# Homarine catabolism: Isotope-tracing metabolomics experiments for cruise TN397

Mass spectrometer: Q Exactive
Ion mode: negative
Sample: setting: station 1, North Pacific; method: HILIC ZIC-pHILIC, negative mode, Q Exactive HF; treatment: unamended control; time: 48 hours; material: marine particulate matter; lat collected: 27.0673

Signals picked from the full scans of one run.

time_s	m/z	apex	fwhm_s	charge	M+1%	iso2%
103	89.0416	6.8e4	7	-	-	-
103	153.0912	4.5e4	10	-	-	-
105	255.0875	3.3e5	7	-	-	-
105	201.0887	7.0e4	13	-	-	-
105	124.0473	6.1e4	34	-	-	-
105	131.0434	5.1e4	9	-	-	-
106	161.0824	2.0e5	11	-	-	-
106	61.9981	1.4e5	117	-	-	-
106	165.0774	1.2e5	15	-	-	-
106	184.0623	1.2e5	10	-	-	-
106	117.0195	1.1e5	5	-	-	-
106	228.1604	8.5e4	6	-	-	-
106	176.0822	7.5e4	18	-	-	-
106	187.1333	7.3e4	6	-	-	-
106	134.0543	5.9e4	11	-	-	-
106	154.0613	5.8e4	24	-	-	-
106	93.0196	5.4e4	22	-	-	-
106	146.0238	5.2e4	12	-	-	-
106	193.0726	4.9e4	10	-	-	-
106	311.1690	4.1e4	13	-	-	-
107	96.0556	3.6e5	72	-	-	-
107	172.0621	2.6e5	12	-	-	-
107	173.0825	2.6e5	33	-	-	-
107	148.0619	1.7e5	11	-	-	-
107	174.0778	1.5e5	14	-	-	-
107	199.0066	1.3e5	5	-	-	-
107	108.0385	1.3e5	22	-	-	-
107	164.0822	1.2e5	22	-	-	-
107	213.0887	9.4e4	5	-	-	-
107	122.0713	8.9e4	35	-	-	-
107	110.0236	7.6e4	110	-	-	-
107	147.0838	7.3e4	7	-	-	-
107	96.0444	6.9e4	30	-	-	-
107	119.0492	5.7e4	10	-	-	-
107	230.1047	5.6e4	5	-	-	-
107	149.0541	5.2e4	19	-	-	-
107	199.0975	5.0e4	13	-	-	-
107	108.0446	4.8e4	10	-	-	-
107	126.0299	4.8e4	11	-	-	-
107	224.9848	1.7e5	6	-	-	-
107	287.1290	7.2e4	7	-	-	-
107	211.0972	7.1e4	8	-	-	-
107	223.0734	6.1e4	8	-	-	-
107	226.9893	4.9e4	5	-	-	-
108	137.0234	2.6e5	5	-	-	-
108	129.0547	2.3e5	6	-	-	-
108	183.1021	1.8e5	6	-	-	-
108	169.0136	6.8e4	5	-	-	-
108	101.0345	6.8e4	35	-	-	-
108	193.0501	6.7e4	10	-	-	-
108	157.0112	6.6e4	32	-	-	-
108	112.0141	5.2e4	20	-	-	-
108	227.2016	4.7e4	11	-	-	-
108	200.0572	4.4e4	12	-	-	-
109	180.0330	1.2e5	5	-	-	-
109	107.0491	8.1e4	6	-	-	-
109	152.0821	3.8e4	6	-	-	-
110	160.0836	5.8e4	8	-	-	-
110	215.0928	4.9e4	10	-	-	-
110	129.0295	4.7e4	11	-	-	-
111	163.0393	2.8e5	6	-	-	-
111	223.0972	5.5e4	7	-	-	-
111	134.0462	5.1e4	14	-	-	-
111	218.1048	4.9e4	25	-	-	-
112	98.9547	2.2e5	7	-	-	-
112	305.1244	1.4e5	8	-	-	-
112	115.0138	5.3e4	24	-	-	-
112	61.0276	5.2e4	7	-	-	-
112	131.0604	4.9e4	9	-	-	-
112	159.1019	4.7e4	7	-	-	-
112	115.0050	4.4e4	43	-	-	-
113	138.0663	3.1e5	35	-	-	-
113	135.0666	2.3e5	14	-	-	-
113	162.0777	2.1e5	14	-	-	-
113	104.0243	1.8e5	24	-	-	-
113	138.0187	1.6e5	13	-	-	-
113	160.0620	1.4e5	6	-	-	-
113	213.0892	1.4e5	23	-	-	-
113	109.0509	1.1e5	12	-	-	-
113	80.0242	1.1e5	6	-	-	-
113	119.0353	9.5e4	17	-	-	-
113	199.0733	7.7e4	23	-	-	-
113	61.0430	6.6e4	13	-	-	-
113	223.0609	5.4e4	6	-	-	-
113	137.0539	5.1e4	15	-	-	-
113	165.0185	4.9e4	8	-	-	-
113	126.0662	4.8e4	18	-	-	-
113	80.0106	4.0e4	8	-	-	-
114	68.0242	6.4e4	23	-	-	-
114	116.9333	4.5e4	42	-	-	-
115	238.1275	6.6e4	62	-	-	-
115	115.0026	4.4e4	27	-	-	-
115	167.0193	3.9e4	5	-	-	-
116	131.0704	3.3e5	6	-	-	-
116	117.0195	1.1e5	9	-	-	-
116	97.0032	6.2e4	15	-	-	-
116	237.0893	5.4e4	13	-	-	-
116	222.9699	5.2e4	5	-	-	-
116	248.9010	4.5e4	6	-	-	-
117	157.0862	1.3e5	21	-	-	-
